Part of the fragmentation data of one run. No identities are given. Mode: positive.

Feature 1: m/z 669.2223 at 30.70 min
195.039 | 17; 279.115 | 12
383.065 | 13; 463.339 | 10
474.314 | 9; 484.447 | 25
520.131 | 48; 539.379 | 13
545.733 | 15; 548.265 | 14
571.497 | 100; 582.419 | 10
583.380 | 11; 587.330 | 20
588.788 | 11; 595.474 | 14
606.614 | 18; 609.297 | 27
611.447 | 34; 612.560 | 13
613.304 | 19; 623.845 | 11
624.560 | 31; 626.711 | 18
633.729 | 15; 650.799 | 18
651.585 | 73; 652.726 | 12

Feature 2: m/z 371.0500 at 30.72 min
116.968 | 14; 118.984 | 2
159.015 | 3; 192.898 | 2
195.036 | 100; 268.950 | 9
285.010 | 2; 310.998 | 9
329.008 | 11; 353.044 | 4
355.071 | 3; 371.055 | 6

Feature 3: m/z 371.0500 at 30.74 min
111.017 | 4; 129.003 | 27
146.983 | 25; 194.976 | 15
241.178 | 28; 259.172 | 100
268.851 | 4; 283.109 | 3
295.018 | 8; 311.050 | 10
313.139 | 2; 325.113 | 3
326.327 | 4; 329.005 | 68
352.307 | 2; 353.158 | 20
354.434 | 3; 355.069 | 97

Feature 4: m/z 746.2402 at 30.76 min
184.013 | 23; 236.978 | 72
266.961 | 5; 297.088 | 6
311.109 | 14; 339.319 | 5
355.024 | 100; 371.050 | 84
373.098 | 6; 386.989 | 12
429.047 | 20; 445.051 | 9
460.941 | 7; 503.054 | 9
535.143 | 4; 547.422 | 4
561.613 | 6; 581.417 | 6
603.584 | 13; 605.588 | 16
647.598 | 6; 651.189 | 16
661.378 | 4; 683.128 | 38
686.353 | 8; 727.737 | 5
728.722 | 10; 729.575 | 16

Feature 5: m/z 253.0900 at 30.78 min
95.040 | 3; 109.101 | 3
111.124 | 2; 123.090 | 5
125.130 | 3; 151.116 | 5
153.081 | 2; 155.129 | 3
165.165 | 6; 169.064 | 10
173.210 | 3; 177.066 | 4
179.163 | 9; 193.022 | 18
193.959 | 2; 194.992 | 74
196.139 | 5; 197.126 | 8
207.206 | 10; 210.103 | 3
211.019 | 100; 212.035 | 2
217.170 | 28; 225.134 | 5
235.204 | 100

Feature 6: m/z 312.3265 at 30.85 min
123.053 | 6; 152.170 | 8
183.135 | 6; 195.209 | 3
199.133 | 4; 211.128 | 2
212.021 | 2; 220.150 | 3
226.249 | 3; 227.078 | 6
233.271 | 4; 234.241 | 6
235.138 | 3; 238.294 | 6
239.170 | 4; 252.237 | 19
254.233 | 4; 255.217 | 11
256.207 | 6; 267.165 | 33
268.273 | 6; 270.121 | 8
271.141 | 5; 276.321 | 14
284.208 | 8; 294.326 | 100
295.296 | 32; 303.345 | 6

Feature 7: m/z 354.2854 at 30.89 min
103.034 | 100; 175.027 | 63
266.935 | 13; 309.209 | 5
336.281 | 8; 337.200 | 31

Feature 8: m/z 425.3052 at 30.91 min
245.167 | 4; 267.167 | 4
285.182 | 4; 301.254 | 2
313.087 | 7; 323.150 | 6
341.206 | 31; 365.296 | 4
367.386 | 3; 369.209 | 100
370.159 | 5; 379.449 | 2
380.284 | 2; 383.339 | 2
384.261 | 3; 389.338 | 2
407.279 | 26; 408.106 | 4

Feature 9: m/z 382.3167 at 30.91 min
97.121 | 3; 103.076 | 100
121.073 | 4; 313.980 | 4
317.690 | 4; 319.949 | 5
323.225 | 11; 341.238 | 6
364.215 | 5

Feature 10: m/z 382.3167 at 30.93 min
103.035 | 100; 175.075 | 72
241.246 | 2; 295.041 | 4
301.109 | 2; 306.151 | 4
319.243 | 2; 322.380 | 7
323.208 | 12; 324.283 | 2
326.342 | 4; 337.195 | 32
341.251 | 4; 346.376 | 4
347.398 | 2; 350.298 | 2
364.255 | 38; 365.187 | 12

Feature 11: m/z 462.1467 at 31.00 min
290.224 | 2; 332.265 | 2
341.305 | 3; 388.223 | 2
399.237 | 10; 417.356 | 9
443.431 | 4; 444.338 | 16
445.113 | 100

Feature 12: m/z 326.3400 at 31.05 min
256.264 | 1; 326.342 | 100

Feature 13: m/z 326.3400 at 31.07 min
123.127 | 3; 144.089 | 2
163.116 | 10; 168.069 | 3
175.035 | 14; 179.096 | 2
182.130 | 2; 183.147 | 6
206.129 | 2; 209.218 | 3
251.052 | 100; 262.959 | 3
266.183 | 8; 267.133 | 5
271.244 | 3; 281.109 | 28
281.922 | 6; 284.075 | 16
285.005 | 4; 308.171 | 48
309.228 | 25

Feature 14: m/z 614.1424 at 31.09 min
297.235 | 3; 355.149 | 4
356.167 | 3; 357.071 | 14
358.128 | 4; 359.018 | 8
415.252 | 2; 431.114 | 4
505.116 | 5; 551.420 | 4
556.449 | 3; 579.091 | 100
579.759 | 3; 580.668 | 4
595.732 | 7; 597.042 | 88
598.288 | 2

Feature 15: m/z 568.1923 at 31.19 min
163.036 | 2; 371.090 | 40
371.822 | 3; 463.177 | 2
481.348 | 3; 483.080 | 3
487.483 | 3; 503.149 | 3
505.499 | 12; 508.451 | 2
510.300 | 3; 519.103 | 100
520.129 | 2; 523.517 | 17
550.266 | 12; 551.286 | 8
559.572 | 4

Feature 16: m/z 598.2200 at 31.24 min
357.049 | 3; 371.087 | 11
372.098 | 9; 373.080 | 30
505.216 | 7; 520.291 | 11
521.149 | 100; 521.966 | 2

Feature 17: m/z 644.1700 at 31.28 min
506.328 | 2; 507.135 | 4
546.580 | 2; 563.360 | 2
565.106 | 6; 580.212 | 6
581.087 | 100; 598.928 | 19
599.672 | 4; 608.423 | 2
625.631 | 5; 626.450 | 16
627.548 | 5

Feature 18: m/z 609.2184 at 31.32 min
250.287 | 14; 295.147 | 15
309.339 | 13; 341.215 | 11
355.090 | 32; 376.414 | 10
391.303 | 18; 399.221 | 14
415.880 | 17; 416.492 | 10
417.166 | 15; 427.382 | 10
509.366 | 18; 511.418 | 23
519.317 | 12; 545.710 | 33
549.391 | 15; 551.494 | 30
561.466 | 11; 563.292 | 40
564.385 | 19; 565.165 | 17
573.315 | 10; 577.305 | 34
578.388 | 17; 590.482 | 19
591.423 | 100; 592.396 | 23

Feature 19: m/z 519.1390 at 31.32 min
135.172 | 2; 149.045 | 64
167.056 | 13; 221.084 | 10
223.063 | 4; 225.042 | 5
239.093 | 5; 281.052 | 80
299.062 | 100; 326.966 | 10
331.206 | 3; 341.017 | 10
344.976 | 34; 355.065 | 3
359.030 | 15; 415.037 | 23

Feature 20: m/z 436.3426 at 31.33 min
98.984 | 33; 100.029 | 8
100.112 | 79; 149.023 | 100
154.867 | 6; 167.034 | 12
171.865 | 7; 191.227 | 9
210.949 | 14

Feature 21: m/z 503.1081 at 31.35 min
147.066 | 7; 149.045 | 100
167.056 | 21; 221.084 | 17
225.043 | 2; 239.095 | 8
281.052 | 52; 283.031 | 3
299.062 | 66; 324.987 | 3
326.966 | 14; 341.019 | 9
344.977 | 50; 359.029 | 13
415.038 | 10

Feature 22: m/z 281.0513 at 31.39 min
105.038 | 4; 123.042 | 7
137.104 | 3; 139.127 | 5
151.107 | 4; 153.109 | 7
161.122 | 5; 165.198 | 7
167.068 | 7; 171.176 | 5
193.095 | 8; 197.112 | 3
206.066 | 4; 207.192 | 6
209.142 | 3; 219.226 | 3
221.171 | 12; 222.180 | 2
223.107 | 5; 225.192 | 5
235.277 | 22; 239.240 | 9
245.258 | 15; 246.264 | 2
253.134 | 7; 262.119 | 6
263.183 | 100; 264.330 | 5

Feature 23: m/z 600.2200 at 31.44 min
357.077 | 2; 371.187 | 3
372.104 | 4; 373.091 | 15
374.145 | 10; 375.067 | 19
507.213 | 6; 521.405 | 3
522.206 | 10; 523.165 | 100
524.091 | 2; 537.326 | 3
582.445 | 2; 583.545 | 2

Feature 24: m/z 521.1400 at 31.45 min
281.037 | 22; 282.052 | 11
283.040 | 29; 298.954 | 2
503.601 | 4; 505.084 | 100

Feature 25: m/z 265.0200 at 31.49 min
121.127 | 3; 123.109 | 4
125.116 | 5; 127.111 | 3
137.058 | 8; 139.040 | 4
151.064 | 7; 152.991 | 3
159.140 | 2; 167.128 | 3
169.180 | 3; 177.019 | 4
178.136 | 3; 195.091 | 3
203.106 | 5; 205.047 | 6
207.256 | 11; 208.142 | 3
209.191 | 3; 219.225 | 13
222.991 | 11; 223.780 | 4
229.218 | 12; 237.286 | 6
245.248 | 3; 246.213 | 6
247.130 | 100; 248.116 | 9

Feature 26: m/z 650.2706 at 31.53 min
184.056 | 15; 231.128 | 11
371.059 | 19; 380.423 | 14
381.273 | 13; 465.410 | 20
477.253 | 37; 487.090 | 17
518.266 | 13; 519.266 | 67
520.390 | 19; 529.323 | 11
545.395 | 16; 552.460 | 13
555.003 | 13; 569.692 | 16
587.474 | 64; 589.839 | 12
592.603 | 39; 594.549 | 23
605.543 | 63; 606.360 | 39
607.444 | 16; 608.539 | 14
614.311 | 10; 631.802 | 29
632.579 | 100; 633.385 | 20

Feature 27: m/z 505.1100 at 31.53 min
147.066 | 7; 149.045 | 100
150.045 | 9; 151.042 | 26
167.056 | 24; 169.052 | 4
221.084 | 17; 223.080 | 7
239.094 | 5; 281.052 | 31
282.052 | 14; 283.049 | 37
299.062 | 42; 300.062 | 18
301.059 | 45; 326.961 | 5
328.966 | 6; 343.016 | 10
344.977 | 13; 345.977 | 11
346.975 | 42; 359.030 | 6
360.027 | 4; 361.028 | 16
400.985 | 14; 415.034 | 5
417.036 | 44; 418.995 | 7

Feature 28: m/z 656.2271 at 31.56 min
206.971 | 8; 223.028 | 34
297.090 | 3; 355.055 | 38
355.901 | 4; 371.071 | 100
371.875 | 3; 389.146 | 3
429.155 | 5; 431.144 | 7
445.162 | 41; 448.251 | 2
450.386 | 2; 503.176 | 6
519.177 | 3; 521.169 | 8
577.185 | 2; 579.186 | 6
592.547 | 6; 593.180 | 44
598.593 | 2; 611.272 | 3
638.582 | 8; 639.879 | 10

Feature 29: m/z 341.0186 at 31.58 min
95.102 | 14; 109.149 | 15
123.023 | 21; 139.141 | 12
203.029 | 10; 235.198 | 24
245.158 | 8; 252.048 | 10
257.007 | 15; 265.261 | 8
267.173 | 39; 277.189 | 8
281.094 | 100; 282.092 | 11
282.949 | 18; 285.133 | 28
295.366 | 28; 296.128 | 28
297.205 | 9; 299.287 | 41
306.031 | 11; 313.123 | 20
323.195 | 72; 324.171 | 16
324.989 | 96; 326.029 | 79
327.154 | 13; 341.014 | 59

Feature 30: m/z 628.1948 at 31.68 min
203.135 | 5; 222.976 | 9
241.116 | 4; 269.216 | 7
341.251 | 100; 342.284 | 42
355.157 | 5; 371.164 | 19
373.215 | 4; 395.381 | 3
410.390 | 3; 432.176 | 3
433.125 | 4; 445.106 | 11
447.040 | 5; 491.292 | 4
505.249 | 5; 523.266 | 7
547.583 | 4; 565.417 | 12
567.546 | 3; 570.412 | 6
583.148 | 4; 592.757 | 6
593.442 | 7; 609.721 | 11
610.650 | 17; 611.564 | 9

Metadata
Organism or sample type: Mus musculus
Instrument: LTQ Orbitrap Velos
Run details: time: 2 days; treatment: mock infection (PBS); material: lung; method: lipidomics LC-MS/MS positive mode, LTQ Orbitrap Velos
Title: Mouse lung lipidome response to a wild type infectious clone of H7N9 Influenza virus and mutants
